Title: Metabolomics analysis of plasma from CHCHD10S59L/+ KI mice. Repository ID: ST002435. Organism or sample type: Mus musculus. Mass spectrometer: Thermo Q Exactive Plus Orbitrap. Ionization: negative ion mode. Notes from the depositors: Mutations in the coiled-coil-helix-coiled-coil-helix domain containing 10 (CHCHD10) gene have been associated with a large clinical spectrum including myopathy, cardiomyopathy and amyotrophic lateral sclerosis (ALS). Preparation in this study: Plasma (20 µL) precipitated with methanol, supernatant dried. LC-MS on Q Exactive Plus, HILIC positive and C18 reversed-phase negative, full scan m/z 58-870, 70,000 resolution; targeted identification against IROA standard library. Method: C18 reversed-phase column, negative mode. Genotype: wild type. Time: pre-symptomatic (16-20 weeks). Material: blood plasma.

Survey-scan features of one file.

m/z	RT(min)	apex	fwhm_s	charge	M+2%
308.099	8.66	2.6e5	2	-	-
317.075	8.66	2.3e5	2	-	-
387.167	8.66	1.8e5	3	-	-
363.063	8.67	7.3e5	5	-	-
132.867	8.67	5.3e5	147	-	-
390.077	8.67	5.2e5	6	-	-
319.981	8.67	4.0e5	4	-	-
377.042	8.67	1.0e6	5	1	-
160.040	8.67	4.5e5	4	-	-
312.060	8.67	3.8e5	5	-	-
242.997	8.67	2.7e5	4	-	-
246.039	8.67	1.6e5	2	-	-
224.056	8.68	1.0e6	3	-	-
186.048	8.68	3.4e5	1	-	-
282.096	8.68	3.2e5	4	-	-
233.106	8.68	2.8e5	2	-	-
134.864	8.68	2.6e5	43	-	-
338.054	8.68	2.2e5	3	-	-
201.113	8.68	1.8e5	2	-	-
180.066	8.68	2.0e5	3	-	-
103.039	8.68	1.8e5	55	-	-
384.060	8.69	6.4e5	3	-	-
315.042	8.69	3.8e5	2	-	-
100.932	8.69	2.3e5	3	-	-
399.024	8.69	2.0e5	3	-	-
371.219	8.69	1.8e5	2	-	-
275.024	8.69	1.6e5	4	-	-
243.135	8.69	2.6e5	2	-	-
274.130	8.69	1.6e5	4	-	-
242.049	8.70	1.9e5	4	-	-
227.092	8.71	4.7e5	6	-	-
223.182	8.72	4.4e5	43	-	-
364.164	8.72	2.5e5	3	1	-
198.936	8.73	2.0e5	28	-	-
170.833	8.73	2.4e5	10	-	-
170.118	8.73	1.9e5	5	-	-
136.871	8.73	1.8e5	10	-	-
177.956	8.74	2.9e5	61	-	-
211.918	8.74	2.7e5	8	-	-
224.106	8.74	2.1e5	4	-	-
230.140	8.74	1.1e6	4	1	-
240.124	8.74	9.0e5	3	1	-
103.919	8.74	5.7e5	45	-	-
231.087	8.74	1.7e5	6	-	-
248.151	8.75	8.8e5	5	1	-
178.977	8.75	1.6e5	10	-	-
238.122	8.75	5.1e5	4	-	-
233.931	8.75	1.6e5	43	-	-
118.926	8.76	3.4e5	6	-	-
225.897	8.76	2.4e5	11	-	-
75.007	8.76	7.3e5	11	-	-
117.918	8.76	6.0e5	20	-	-
333.120	8.76	3.6e5	4	1	-
302.071	8.76	2.9e5	6	-	-
239.903	8.76	2.5e5	12	-	-
240.085	8.77	6.4e5	4	1	-
196.010	8.77	6.0e5	6	-	-
287.114	8.78	3.1e5	4	-	-
427.194	8.80	4.8e5	3	1	-
494.178	8.80	3.2e5	3	1	-
300.157	8.80	1.8e5	8	-	-
245.013	8.81	9.3e5	5	1	-
258.146	8.81	3.9e5	4	-	-
372.194	8.81	2.2e5	3	1	-
315.107	8.81	2.2e5	4	-	-
120.044	8.81	4.1e5	4	1	-
196.134	8.81	2.4e5	3	-	-
248.117	8.81	2.4e5	3	-	-
101.060	8.81	2.1e5	15	-	-
232.023	8.81	2.1e5	3	-	-
313.152	8.81	2.0e5	5	-	-
118.926	8.82	3.0e5	4	-	-
259.014	8.82	3.0e5	6	-	-
116.049	8.82	3.7e5	11	-	-
313.081	8.83	2.6e5	3	1	-
273.008	8.83	7.1e5	7	-	-
188.035	8.83	2.1e5	9	-	-
294.097	8.84	3.3e5	4	-	-
274.070	8.84	2.6e5	3	-	-
201.113	8.85	1.0e6	3	1	-
184.097	8.85	5.2e5	4	1	-
124.006	8.86	1.7e5	5	-	-
145.923	8.86	1.6e5	52	-	-
244.119	8.87	3.4e5	5	-	-
211.097	8.87	1.7e5	6	-	-
427.219	8.87	1.6e5	4	-	-
456.201	8.87	8.4e5	4	1	-
269.103	8.87	1.7e5	6	-	-
227.092	8.88	4.5e5	10	-	-
474.212	8.88	1.6e5	3	-	-
207.066	8.88	5.3e5	6	1	-
193.050	8.88	1.8e5	3	-	-
489.231	8.89	2.8e5	3	1	-
385.993	8.89	2.4e5	6	-	-
253.023	8.89	2.9e5	7	1	-
112.084	8.90	3.3e5	5	-	-
256.119	8.90	2.3e5	5	-	-
331.039	8.90	5.5e5	6	-	-
129.091	8.90	5.0e5	6	1	-
109.065	8.90	3.4e5	6	1	-
407.100	8.90	2.5e5	4	-	-
128.034	8.91	2.9e5	52	-	-
359.126	8.91	9.7e5	3	1	-
304.026	8.91	4.0e5	6	-	-
290.010	8.91	2.7e5	5	-	-
211.038	8.91	6.6e5	5	1	-
325.022	8.91	5.8e5	7	1	-
400.083	8.91	3.2e5	4	-	-
385.118	8.91	3.1e5	4	1	-
391.136	8.92	8.8e5	5	1	-
318.005	8.92	8.0e5	6	1	-
240.085	8.92	4.3e5	3	1	-
413.118	8.92	3.7e5	4	-	-
294.990	8.92	3.1e5	5	1	-
393.010	8.92	2.0e5	6	-	-
231.040	8.92	1.9e5	6	-	-
275.008	8.92	1.8e5	6	-	-
381.108	8.92	1.7e5	3	-	-
334.982	8.92	1.7e5	7	-	-
279.026	8.92	1.8e5	5	-	-
307.140	8.93	2.1e5	3	-	-
201.077	8.93	2.0e5	7	-	-
243.124	8.93	1.9e5	8	-	-
301.130	8.94	1.7e5	9	-	-
339.193	8.94	1.6e5	3	-	-
118.926	8.95	3.7e5	5	-	-
299.114	8.96	1.8e5	5	-	-
325.178	8.96	1.9e5	4	-	-
229.108	8.97	7.8e5	4	-	-
349.178	8.97	1.8e5	3	1	-
184.097	8.98	6.8e5	4	1	-
199.097	8.98	2.9e5	5	-	-
217.108	8.99	5.7e5	4	1	-
250.084	8.99	2.2e5	3	-	-
270.097	9.00	2.1e5	4	-	-
225.074	9.01	2.6e5	6	-	-
228.124	9.01	1.9e5	5	-	-
189.016	9.02	7.8e5	4	1	-
118.926	9.03	3.2e5	7	-	-
249.958	9.03	2.4e5	4	-	-
220.955	9.03	6.4e5	3	-	-
250.988	9.03	4.7e5	3	-	-
115.075	9.04	3.6e5	15	-	-
272.151	9.05	1.9e5	3	-	-
257.094	9.07	3.6e5	3	1	-
240.028	9.08	2.5e5	3	-	-
174.055	9.08	6.4e5	3	-	-
190.050	9.08	5.3e5	4	1	-
218.046	9.08	2.2e5	3	1	-
151.039	9.08	1.7e5	1	-	-
304.188	9.08	1.7e5	4	-	-
445.078	9.09	2.1e5	4	-	-
259.014	9.09	2.1e5	6	-	-
197.043	9.09	1.0e6	6	1	-
275.104	9.09	3.0e5	3	1	-
188.010	9.09	1.8e5	6	-	-
130.058	9.10	4.4e5	6	-	-
239.054	9.10	2.1e5	5	-	-
356.199	9.10	1.6e5	3	1	-
127.075	9.11	7.8e5	4	1	-
151.039	9.11	7.6e5	3	1	-
281.115	9.12	2.7e5	4	1	-
383.220	9.12	2.7e5	3	1	-
242.140	9.13	5.8e5	4	1	-
194.045	9.13	2.7e5	4	-	-
159.102	9.13	4.2e5	4	-	-
231.124	9.13	1.8e5	5	-	-
218.082	9.14	7.3e5	4	1	-
230.140	9.14	3.0e5	5	1	-
145.086	9.14	2.1e5	4	-	-
241.120	9.15	2.3e5	3	-	-
273.008	9.15	1.9e5	7	-	-
347.135	9.17	1.0e6	4	1	-
118.926	9.17	3.0e5	2	-	-
369.117	9.17	2.1e5	4	1	-
198.113	9.17	9.6e5	3	1	-
173.926	9.17	2.3e5	40	-	-
146.960	9.18	5.3e5	31	-	-
361.191	9.18	3.6e5	4	1	40
457.166	9.18	2.5e5	6	-	-
224.129	9.18	4.1e5	6	-	-
204.066	9.19	1.0e6	4	1	-
398.230	9.19	8.2e5	3	1	-
212.129	9.19	2.8e5	3	-	-
272.055	9.19	1.6e5	4	-	-
444.234	9.19	3.7e5	5	1	-
490.239	9.19	3.0e5	4	1	-
553.254	9.20	2.1e5	3	-	-
228.124	9.21	1.0e6	3	1	-
283.167	9.21	9.0e5	4	1	-
146.960	9.21	5.0e5	1	-	-
576.185	9.21	2.5e5	5	-	-
304.081	9.21	1.8e5	3	-	-
210.150	9.22	1.9e5	3	1	-
254.140	9.22	1.1e6	4	1	-
118.926	9.22	3.2e5	4	-	-
183.066	9.22	2.0e5	3	-	-
322.128	9.22	1.7e5	3	-	-
201.113	9.25	5.5e5	4	1	-
357.204	9.26	6.8e5	5	1	-
